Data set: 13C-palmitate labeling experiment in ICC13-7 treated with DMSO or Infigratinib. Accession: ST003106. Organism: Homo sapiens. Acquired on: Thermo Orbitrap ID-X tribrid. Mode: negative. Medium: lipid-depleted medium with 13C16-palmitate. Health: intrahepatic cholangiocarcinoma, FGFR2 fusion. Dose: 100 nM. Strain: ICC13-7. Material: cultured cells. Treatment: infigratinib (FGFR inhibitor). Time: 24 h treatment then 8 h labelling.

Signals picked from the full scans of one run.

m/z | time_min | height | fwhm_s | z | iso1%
90.971 | 25.04 | 4.0e5 | 11 | - | -
94.981 | 25.08 | 1.6e6 | 11 | - | -
100.986 | 25.08 | 1.2e6 | 5 | - | -
212.075 | 25.08 | 8.2e5 | 35 | - | -
162.960 | 25.08 | 2.9e5 | 5 | 1 | 1
188.939 | 25.08 | 2.5e5 | 5 | - | -
122.968 | 25.08 | 1.9e5 | 5 | - | -
175.043 | 25.10 | 5.4e5 | 8 | - | -
144.975 | 25.10 | 2.7e5 | 8 | - | -
156.943 | 25.10 | 1.6e5 | 16 | - | -
194.906 | 25.10 | 1.5e5 | 8 | - | -
90.971 | 25.13 | 4.1e5 | 14 | - | -
122.968 | 25.13 | 1.1e5 | 7 | - | -
100.986 | 25.14 | 2.5e5 | 8 | 1 | 5
194.906 | 25.14 | 9.2e4 | 11 | - | -
166.957 | 25.17 | 2.6e5 | 11 | - | -
188.939 | 25.17 | 2.4e5 | 5 | 1 | 2
228.932 | 25.17 | 1.8e5 | 41 | - | -
105.000 | 25.17 | 1.3e5 | 7 | - | -
172.958 | 25.17 | 1.2e5 | 19 | - | -
100.986 | 25.19 | 1.1e6 | 8 | 1 | 1
144.975 | 25.19 | 2.6e5 | 5 | - | -
122.968 | 25.19 | 2.1e5 | 11 | - | -
156.943 | 25.22 | 1.5e5 | 16 | - | -
122.967 | 25.23 | 1.3e5 | 11 | - | -
105.000 | 25.26 | 1.2e5 | 5 | - | -
188.939 | 25.26 | 1.1e5 | 8 | - | -
175.043 | 25.28 | 5.3e5 | 14 | 1 | 0
116.929 | 25.28 | 2.2e5 | 14 | - | -
122.968 | 25.28 | 1.3e5 | 14 | - | -
100.986 | 25.31 | 9.3e5 | 5 | - | -
212.075 | 25.31 | 7.9e5 | 22 | - | -
76.970 | 25.31 | 6.8e5 | 11 | - | -
162.960 | 25.31 | 1.3e5 | 5 | - | -
100.986 | 25.32 | 2.5e5 | 5 | - | -
144.975 | 25.32 | 2.1e5 | 10 | - | -
90.971 | 25.35 | 4.1e5 | 8 | - | -
105.000 | 25.35 | 1.2e5 | 8 | - | -
233.166 | 25.35 | 8.5e4 | 169 | - | -
100.986 | 25.37 | 9.1e5 | 5 | - | -
175.043 | 25.37 | 2.4e5 | 6 | - | -
172.958 | 25.37 | 1.2e5 | 16 | - | -
76.970 | 25.40 | 6.6e5 | 19 | - | -
175.043 | 25.40 | 5.3e5 | 8 | - | -
90.971 | 25.40 | 4.2e5 | 8 | - | -
166.957 | 25.40 | 1.6e5 | 8 | - | -
162.960 | 25.40 | 9.9e4 | 7 | - | -
116.928 | 25.41 | 9.4e4 | 8 | - | -
166.957 | 25.41 | 8.1e4 | 11 | - | -
100.986 | 25.44 | 8.7e5 | 5 | 1 | 0
175.043 | 25.44 | 5.7e5 | 8 | 1 | 3
144.975 | 25.44 | 2.1e5 | 11 | - | -
194.906 | 25.44 | 1.7e5 | 30 | - | -
100.986 | 25.46 | 2.4e5 | 10 | 1 | 0
144.975 | 25.46 | 1.9e5 | 11 | - | -
100.986 | 25.49 | 9.6e5 | 6 | 1 | 0
76.970 | 25.49 | 6.2e5 | 11 | - | -
144.975 | 25.49 | 2.3e5 | 8 | - | -
156.943 | 25.49 | 1.5e5 | 11 | - | -
105.000 | 25.49 | 1.3e5 | 11 | - | -
122.968 | 25.49 | 9.4e4 | 7 | - | -
116.929 | 25.50 | 2.2e5 | 11 | - | -
212.075 | 25.53 | 8.2e5 | 11 | - | -
144.975 | 25.53 | 1.9e5 | 8 | - | -
78.959 | 25.53 | 1.5e5 | 16 | - | -
166.957 | 25.55 | 1.9e5 | 24 | - | -
122.968 | 25.55 | 1.2e5 | 11 | - | -
116.929 | 25.55 | 9.3e4 | 6 | - | -
100.986 | 25.58 | 8.8e5 | 14 | - | -
116.929 | 25.58 | 2.1e5 | 8 | - | -
175.043 | 25.59 | 2.3e5 | 5 | 1 | 1
144.975 | 25.59 | 1.8e5 | 10 | - | -
122.967 | 25.59 | 1.1e5 | 11 | - | -
156.943 | 25.62 | 1.4e5 | 14 | - | -
116.929 | 25.64 | 2.2e5 | 11 | - | -
144.975 | 25.64 | 2.0e5 | 16 | - | -
122.968 | 25.64 | 1.2e5 | 5 | - | -
94.981 | 25.67 | 1.6e6 | 11 | - | -
76.970 | 25.67 | 6.3e5 | 8 | - | -
172.958 | 25.67 | 1.2e5 | 19 | - | -
162.960 | 25.67 | 9.8e4 | 15 | - | -
90.971 | 25.71 | 4.6e5 | 38 | - | -
194.906 | 25.71 | 1.6e5 | 16 | - | -
95.980 | 25.71 | 8.1e4 | 14 | - | -
175.043 | 25.73 | 5.6e5 | 16 | 1 | 6
100.986 | 25.73 | 2.5e5 | 11 | - | -
122.967 | 25.73 | 1.1e5 | 12 | - | -
76.970 | 25.76 | 6.7e5 | 19 | - | -
100.986 | 25.77 | 1.0e6 | 5 | - | -
116.929 | 25.77 | 9.5e4 | 8 | - | -
175.043 | 25.81 | 5.2e5 | 8 | 1 | 6
144.975 | 25.81 | 2.3e5 | 14 | 1 | 2
188.939 | 25.81 | 1.4e5 | 19 | - | -
162.960 | 25.81 | 1.1e5 | 13 | - | -
116.929 | 25.82 | 2.2e5 | 8 | - | -
122.968 | 25.82 | 1.2e5 | 5 | - | -
100.986 | 25.85 | 8.3e5 | 6 | - | -
144.975 | 25.86 | 1.8e5 | 8 | - | -
100.986 | 25.90 | 8.4e5 | 8 | - | -
116.929 | 25.90 | 2.4e5 | 14 | - | -
105.000 | 25.90 | 1.3e5 | 17 | - | -
166.957 | 25.90 | 1.3e5 | 16 | - | -
175.043 | 25.91 | 5.4e5 | 8 | 1 | 0
100.986 | 25.91 | 2.4e5 | 4 | - | -
144.975 | 25.91 | 1.8e5 | 5 | - | -
162.960 | 25.91 | 8.9e4 | 12 | 1 | 2
212.075 | 25.94 | 7.8e5 | 11 | - | -
76.970 | 25.94 | 6.3e5 | 11 | - | -
175.043 | 25.95 | 2.4e5 | 5 | - | -
194.906 | 25.95 | 9.7e4 | 14 | - | -
100.986 | 26.00 | 8.2e5 | 8 | - | -
144.975 | 26.00 | 1.7e5 | 8 | - | -
194.906 | 26.00 | 1.7e5 | 22 | - | -
156.943 | 26.00 | 1.7e5 | 23 | - | -
172.958 | 26.00 | 1.2e5 | 16 | - | -
122.968 | 26.00 | 1.1e5 | 5 | - | -
188.939 | 26.00 | 8.1e4 | 11 | - | -
76.970 | 26.03 | 6.4e5 | 11 | - | -
175.043 | 26.05 | 5.6e5 | 8 | 1 | 0
100.986 | 26.05 | 2.4e5 | 6 | - | -
122.967 | 26.05 | 1.1e5 | 9 | - | -
100.986 | 26.08 | 7.8e5 | 8 | - | -
172.958 | 26.08 | 1.2e5 | 14 | - | -
100.986 | 26.09 | 2.4e5 | 4 | - | -
175.043 | 26.09 | 2.4e5 | 5 | - | -
144.975 | 26.09 | 1.8e5 | 11 | - | -
166.957 | 26.09 | 1.1e5 | 8 | - | -
100.986 | 26.12 | 7.8e5 | 6 | - | -
116.929 | 26.12 | 2.1e5 | 5 | - | -
175.043 | 26.14 | 5.6e5 | 5 | 1 | 6
90.971 | 26.17 | 4.6e5 | 16 | - | -
116.929 | 26.17 | 2.2e5 | 8 | - | -
122.968 | 26.17 | 8.3e4 | 8 | - | -
175.043 | 26.18 | 2.4e5 | 6 | 1 | 13
100.986 | 26.18 | 2.4e5 | 5 | 1 | 3
194.906 | 26.18 | 1.7e5 | 11 | - | -
122.967 | 26.18 | 1.1e5 | 8 | - | -
156.943 | 26.21 | 1.5e5 | 10 | - | -
100.986 | 26.23 | 8.1e5 | 11 | 1 | 1
144.975 | 26.23 | 1.7e5 | 5 | - | -
166.957 | 26.23 | 1.3e5 | 8 | - | -
105.000 | 26.26 | 1.4e5 | 8 | - | -
175.043 | 26.27 | 5.8e5 | 11 | 1 | 0
122.967 | 26.27 | 1.4e5 | 11 | - | -
194.906 | 26.27 | 9.4e4 | 11 | - | -
162.960 | 26.27 | 9.2e4 | 41 | - | -
166.957 | 26.30 | 1.1e5 | 11 | - | -
100.986 | 26.32 | 8.0e5 | 5 | - | -
194.906 | 26.35 | 1.9e5 | 16 | - | -
105.000 | 26.35 | 1.4e5 | 14 | - | -
122.968 | 26.35 | 9.6e4 | 8 | - | -
213.078 | 26.35 | 8.1e4 | 339 | - | -
116.929 | 26.36 | 2.4e5 | 19 | - | -
144.975 | 26.36 | 1.8e5 | 17 | - | -
172.958 | 26.36 | 1.2e5 | 19 | - | -
212.075 | 26.39 | 8.0e5 | 38 | 1 | 1
76.970 | 26.39 | 6.7e5 | 11 | - | -
175.043 | 26.39 | 6.1e5 | 8 | 1 | 0
100.986 | 26.41 | 7.7e5 | 11 | - | -
175.043 | 26.41 | 2.5e5 | 9 | 1 | 13
172.958 | 26.41 | 8.3e4 | 8 | - | -
156.943 | 26.45 | 1.4e5 | 7 | - | -
172.958 | 26.45 | 1.2e5 | 14 | - | -
90.971 | 26.48 | 4.8e5 | 11 | - | -
175.043 | 26.50 | 5.7e5 | 8 | - | -
116.929 | 26.53 | 2.3e5 | 14 | - | -
156.943 | 26.53 | 1.4e5 | 8 | - | -
105.000 | 26.53 | 1.4e5 | 14 | - | -
78.959 | 26.53 | 1.3e5 | 14 | - | -
175.043 | 26.54 | 2.5e5 | 5 | - | -
144.975 | 26.54 | 1.7e5 | 22 | - | -
166.957 | 26.54 | 1.1e5 | 14 | - | -
100.986 | 26.57 | 7.6e5 | 9 | - | -
156.943 | 26.57 | 1.5e5 | 16 | - | -
122.968 | 26.57 | 9.3e4 | 11 | - | -
90.971 | 26.62 | 5.0e5 | 16 | - | -
175.043 | 26.63 | 6.0e5 | 8 | 1 | 0
100.986 | 26.66 | 7.5e5 | 11 | 1 | 0
194.906 | 26.66 | 1.8e5 | 22 | - | -
172.958 | 26.68 | 1.2e5 | 13 | - | -
116.929 | 26.68 | 9.5e4 | 9 | 1 | 0
76.970 | 26.71 | 6.4e5 | 11 | - | -
90.971 | 26.71 | 4.8e5 | 11 | - | -
116.929 | 26.71 | 2.3e5 | 11 | 1 | 0
122.968 | 26.71 | 9.9e4 | 8 | - | -
175.043 | 26.72 | 5.4e5 | 5 | 1 | 6
144.975 | 26.72 | 1.7e5 | 13 | - | -
166.957 | 26.72 | 1.0e5 | 16 | - | -
105.000 | 26.75 | 1.5e5 | 15 | - | -
233.166 | 26.75 | 9.4e4 | 81 | - | -
116.929 | 26.77 | 2.4e5 | 11 | 1 | 0
94.981 | 26.80 | 1.6e6 | 11 | - | -
76.970 | 26.80 | 6.8e5 | 41 | - | -
156.943 | 26.80 | 1.3e5 | 7 | 1 | 2
172.958 | 26.80 | 1.1e5 | 6 | - | -
100.986 | 26.81 | 2.4e5 | 5 | 1 | 1
116.929 | 26.81 | 9.5e4 | 5 | - | -
100.986 | 26.86 | 7.6e5 | 8 | 1 | 0
175.043 | 26.86 | 6.0e5 | 11 | 1 | 2
144.975 | 26.86 | 1.7e5 | 5 | - | -
